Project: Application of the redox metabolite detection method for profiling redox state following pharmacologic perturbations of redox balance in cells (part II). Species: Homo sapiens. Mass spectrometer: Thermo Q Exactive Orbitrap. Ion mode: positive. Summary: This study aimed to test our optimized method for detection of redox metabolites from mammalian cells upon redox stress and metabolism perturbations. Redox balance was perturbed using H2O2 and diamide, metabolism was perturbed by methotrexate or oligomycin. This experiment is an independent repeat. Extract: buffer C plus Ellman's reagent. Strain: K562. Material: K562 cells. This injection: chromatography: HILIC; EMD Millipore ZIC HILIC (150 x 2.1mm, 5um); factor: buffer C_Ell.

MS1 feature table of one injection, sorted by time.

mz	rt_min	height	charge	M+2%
86.726	1.67	3.6e5	-	-
78.279	1.67	3.6e5	-	-
87.061	1.67	3.3e5	-	-
800.648	1.67	3.0e5	-	-
92.843	1.67	2.4e5	-	-
79.616	1.67	2.0e5	-	-
84.730	1.70	1.0e6	-	-
842.658	1.70	1.0e6	1	-
761.513	1.70	1.0e6	-	-
78.502	1.70	1.0e6	-	-
812.668	1.70	9.9e5	-	-
690.504	1.70	9.5e5	1	-
692.519	1.70	8.7e5	-	-
774.560	1.70	7.9e5	-	-
82.955	1.70	6.8e5	-	-
822.631	1.70	6.8e5	-	-
674.508	1.70	6.3e5	-	-
753.557	1.70	5.2e5	1	-
82.954	1.70	5.1e5	-	-
752.518	1.70	5.0e5	-	-
878.565	1.70	4.7e5	-	-
190.145	1.70	4.5e5	-	-
517.387	1.70	4.5e5	-	-
740.555	1.70	4.4e5	-	-
79.841	1.70	3.9e5	-	-
81.169	1.70	3.8e5	-	-
78.614	1.70	3.7e5	-	-
78.278	1.70	3.5e5	-	-
79.839	1.70	3.5e5	-	-
83.066	1.70	3.3e5	-	-
83.066	1.70	3.1e5	-	-
78.284	1.70	3.0e5	-	-
717.589	1.70	2.9e5	-	-
82.950	1.70	2.9e5	-	-
81.729	1.70	2.8e5	-	-
84.843	1.70	2.7e5	-	-
85.842	1.70	1.8e5	-	-
786.657	1.74	8.9e5	-	-
664.525	1.74	8.9e5	-	-
676.452	1.74	7.7e5	-	-
